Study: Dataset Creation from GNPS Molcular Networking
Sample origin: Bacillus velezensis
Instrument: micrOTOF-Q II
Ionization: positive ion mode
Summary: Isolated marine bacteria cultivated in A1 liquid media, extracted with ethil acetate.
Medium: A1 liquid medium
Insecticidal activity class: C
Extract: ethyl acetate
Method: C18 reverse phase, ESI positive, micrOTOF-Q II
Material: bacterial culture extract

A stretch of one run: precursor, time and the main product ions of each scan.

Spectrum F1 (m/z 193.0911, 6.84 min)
104.0587	64
105.0625	52
109.0706	59
115.0816	71
117.0555	50
123.1034	46
124.0366	100
130.0687	49
133.0873	62
135.0879	88

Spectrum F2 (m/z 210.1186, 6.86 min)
91.0495	53
92.0534	6
95.0446	9
107.0482	15
108.0569	7
119.0469	57
120.0503	5
136.0509	7
151.0753	100
152.0809	10

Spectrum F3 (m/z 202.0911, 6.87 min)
103.0512	11
115.0533	100
116.0562	18
117.0563	30
118.0607	14
130.0636	73
131.0682	13
143.0723	40
160.0737	11
202.0877	11

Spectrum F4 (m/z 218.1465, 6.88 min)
96.0512	17
103.0558	5
106.0351	10
108.0420	64
109.0504	26
117.0580	7
123.0622	34
133.0469	14
150.0787	100
151.0780	9

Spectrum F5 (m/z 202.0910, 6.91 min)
115.0533	100
116.0561	20
117.0552	40
130.0639	77
131.0671	10
132.0788	12
142.0629	16
143.0715	48
160.0742	18
202.0902	9

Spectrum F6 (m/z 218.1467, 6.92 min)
96.0508	8
106.0380	10
107.0443	6
108.0431	49
109.0484	14
123.0650	19
133.0482	11
150.0776	100
151.0777	7
162.0766	6

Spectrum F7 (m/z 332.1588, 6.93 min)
121.0305	16
127.0493	14
130.0664	29
285.1591	83
286.1619	14
314.1165	9
315.1371	9
316.1554	12
330.1880	9
332.1604	100

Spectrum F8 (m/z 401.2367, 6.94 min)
91.0508	7
102.0861	19
103.0431	8
283.1321	13
295.1159	6
358.1630	7
361.0404	7
399.1938	10
399.2949	8
401.2312	100

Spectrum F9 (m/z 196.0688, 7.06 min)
93.0490	19
94.0590	87
106.0620	9
107.0410	19
108.0344	10
121.0477	55
122.0582	100
123.0618	54
132.0787	12
148.0580	19

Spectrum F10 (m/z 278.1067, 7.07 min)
91.0547	20
105.0697	14
107.0512	100
108.0570	19
115.0830	10
119.0676	15
136.0687	23
137.0797	9
263.0927	13
276.1606	20

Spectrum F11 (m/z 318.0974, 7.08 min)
133.0491	17
140.0448	22
273.0903	21
277.1368	16
284.1040	64
285.1020	22
292.0518	15
299.1310	100
303.0730	96
316.1719	32

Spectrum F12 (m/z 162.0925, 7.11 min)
91.0509	16
95.0326	100
96.0397	10
105.0678	16
108.0460	32
118.0646	9
120.0446	73
122.0599	11
127.0216	13
136.0803	10

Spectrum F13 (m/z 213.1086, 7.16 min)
113.0370	3
115.0527	100
116.0549	10
140.0479	22
141.0560	5
142.0637	3
167.0686	5
168.0720	2
195.0942	9
196.0968	2

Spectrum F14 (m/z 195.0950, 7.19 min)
94.0582	10
102.0432	8
112.0745	9
113.0353	10
115.0519	100
116.1013	10
117.0396	17
123.0546	8
140.0478	11
167.0690	10

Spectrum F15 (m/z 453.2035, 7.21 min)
130.0607	2
221.0707	2
304.8419	2
318.1090	1
330.1304	2
379.1851	2
434.1137	2
438.1439	2
451.2074	6
453.2075	100

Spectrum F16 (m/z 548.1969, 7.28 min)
170.0643	31
261.1049	49
262.1185	35
285.1273	100
288.0843	82
363.1060	49
389.1354	33
424.8215	33
546.1998	69
548.1924	45

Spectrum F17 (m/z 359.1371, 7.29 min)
130.0632	41
158.0513	71
267.1118	51
299.1198	31
305.1115	30
308.0825	27
315.0473	35
333.0496	100
343.1257	25
357.1658	52

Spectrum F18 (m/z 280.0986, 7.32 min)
93.0496	1
117.0529	2
119.0418	3
123.0807	3
130.0591	4
131.0548	2
262.0876	100
263.0898	29
264.0870	12
278.1661	2

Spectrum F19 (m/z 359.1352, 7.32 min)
91.0578	13
107.0859	12
110.0634	23
115.0570	18
130.0607	54
158.0584	51
284.0955	13
317.0526	15
333.0487	100
357.1788	34

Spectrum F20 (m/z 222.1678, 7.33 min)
94.0611	8
96.0682	8
107.0650	12
121.0742	77
122.0814	100
123.0848	12
133.0749	23
139.0864	15
163.1221	81
164.1250	11

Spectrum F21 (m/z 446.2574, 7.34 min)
97.0384	26
103.0424	100
269.0734	26
335.0481	47
336.0478	31
348.1653	29
386.1960	30
427.1619	28
429.2451	39
444.2078	55

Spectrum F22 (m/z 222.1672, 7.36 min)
94.0613	9
107.0596	13
121.0734	70
122.0815	100
123.0864	10
133.0729	26
135.0930	7
139.0863	13
163.1237	73
164.1245	10

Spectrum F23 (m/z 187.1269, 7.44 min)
91.0539	40
104.0464	79
106.0642	34
115.0583	71
116.0396	39
117.0541	39
118.0595	100
130.0571	68
131.0571	30
144.0768	25

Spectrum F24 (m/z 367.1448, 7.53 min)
155.0648	28
281.0788	43
320.1573	57
347.1310	34
348.1414	100
349.1605	43
350.0711	31
351.1621	33
365.1585	73
367.1490	72

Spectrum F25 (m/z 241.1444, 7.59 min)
115.0530	60
116.0561	13
128.0524	35
130.0649	30
141.0620	12
154.0671	100
155.0705	65
156.0764	15
181.0766	20
182.0862	66

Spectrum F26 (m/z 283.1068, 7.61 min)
91.0493	11
140.0496	32
168.0606	7
253.0978	28
264.0942	14
265.1034	10
266.1152	10
267.1152	40
268.1074	9
283.1092	100

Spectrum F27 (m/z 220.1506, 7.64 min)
94.0571	6
98.0584	4
107.0574	31
108.0552	4
115.0538	3
119.0505	6
120.0670	8
122.0803	5
125.0662	16
135.0900	100

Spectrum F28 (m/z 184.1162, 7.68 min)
102.0434	8
103.0520	7
105.0318	23
114.0378	9
115.0521	100
117.0579	9
120.0576	23
125.0585	8
164.0201	7
182.0722	8

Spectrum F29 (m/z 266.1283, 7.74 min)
98.0567	7
103.0577	7
108.0461	3
111.0607	3
128.0509	3
154.0653	20
155.0733	3
181.0735	6
264.1083	6
266.1271	100

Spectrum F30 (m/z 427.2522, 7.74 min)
100.0372	100
128.1027	91
265.0904	52
267.1318	43
282.1311	52
283.1354	86
358.1200	38
367.1253	40
412.1602	37
425.1996	75
